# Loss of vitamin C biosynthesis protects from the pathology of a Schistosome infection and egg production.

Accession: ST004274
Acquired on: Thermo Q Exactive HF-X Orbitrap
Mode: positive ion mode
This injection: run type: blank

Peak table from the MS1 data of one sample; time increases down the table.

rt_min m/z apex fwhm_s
14.16 175.090 4.6e4 32
14.18 298.943 2.5e5 115
14.18 224.063 5.7e4 19
14.18 496.866 5.6e4 29
14.18 252.048 4.6e4 16
14.18 322.909 4.4e4 22
14.18 313.113 4.0e4 20
14.18 562.341 3.4e4 22
14.20 463.145 4.0e5 77
14.20 402.178 3.4e5 155
14.20 375.936 2.7e5 122
14.20 373.097 1.0e5 28
14.20 340.949 8.2e4 26
14.20 296.925 4.8e4 28
14.20 433.329 4.7e4 31
14.20 98.071 4.5e4 19
14.20 545.998 4.5e4 6
14.20 247.003 3.5e4 9
14.20 263.204 3.5e4 21
14.22 123.055 3.4e5 278
14.22 359.027 8.6e4 20
14.22 404.175 8.3e4 7
14.22 166.107 6.1e4 21
14.22 315.970 5.1e4 13
14.22 194.997 4.1e4 10
14.22 166.097 4.1e4 5
14.22 352.936 4.0e4 10
14.22 210.133 4.0e4 22
14.22 93.070 4.0e4 22
14.22 139.111 3.9e4 14
14.22 357.926 3.4e4 10
14.24 124.086 1.7e5 7
14.24 136.075 4.4e4 50
14.24 82.065 4.3e4 37
14.24 387.149 3.8e4 29
14.26 118.110 9.4e4 7
14.26 143.040 7.9e4 9
14.26 118.065 6.1e4 7
14.26 170.117 6.0e4 5
14.26 540.328 5.7e4 38
14.26 220.966 5.1e4 41
14.26 317.988 3.6e4 19
14.26 135.080 3.4e4 8
14.28 572.825 5.7e4 36
14.28 518.315 4.0e4 15
14.28 72.081 3.8e4 28
14.30 118.089 7.6e4 8
14.30 376.899 5.5e4 38
14.30 316.954 4.0e4 17
14.30 386.152 3.9e4 26
14.31 162.034 5.4e5 13
14.31 212.039 6.6e4 5
14.31 420.317 6.3e4 17
14.31 77.071 4.9e4 16
14.31 190.049 4.3e4 21
14.31 378.900 3.6e4 8
14.31 300.470 3.6e4 29
14.31 182.031 3.5e4 10
14.33 114.055 1.1e5 14
14.33 118.110 8.5e4 5
14.33 241.154 7.3e4 12
14.33 216.011 5.8e4 32
14.33 140.081 5.3e4 7
14.33 158.081 4.5e4 46
14.33 377.933 4.0e4 30
14.35 124.087 1.5e5 8
14.35 212.089 1.3e5 9
14.35 421.172 9.9e4 16
14.35 239.027 8.4e4 12
14.35 465.145 5.9e4 6
14.35 117.066 4.3e4 32
14.35 118.094 4.0e4 14
14.35 470.851 3.5e4 31
14.37 212.099 2.2e5 8
14.37 104.107 1.6e5 13
14.37 212.102 1.3e5 8
14.37 122.084 6.6e4 19
14.37 118.079 4.3e4 9
14.37 117.070 3.8e4 12
14.37 200.058 3.8e4 8
14.37 184.920 3.7e4 13
14.37 225.060 3.4e4 12
14.39 295.102 1.4e5 46
14.39 314.917 1.0e5 34
14.39 317.933 1.0e5 37
14.39 311.944 9.0e4 30
14.39 207.017 8.6e4 10
14.39 225.438 7.7e4 35
14.39 284.221 6.2e4 13
14.39 274.993 6.2e4 19
14.39 178.986 5.1e4 36
14.39 263.027 4.3e4 71
14.39 118.065 4.1e4 10
14.39 138.055 3.9e4 17
14.39 185.987 3.6e4 94
14.39 357.066 3.5e4 17
14.39 547.402 3.5e4 13
14.41 198.000 2.8e5 111
14.41 351.936 1.8e5 111
14.41 143.039 1.4e5 31
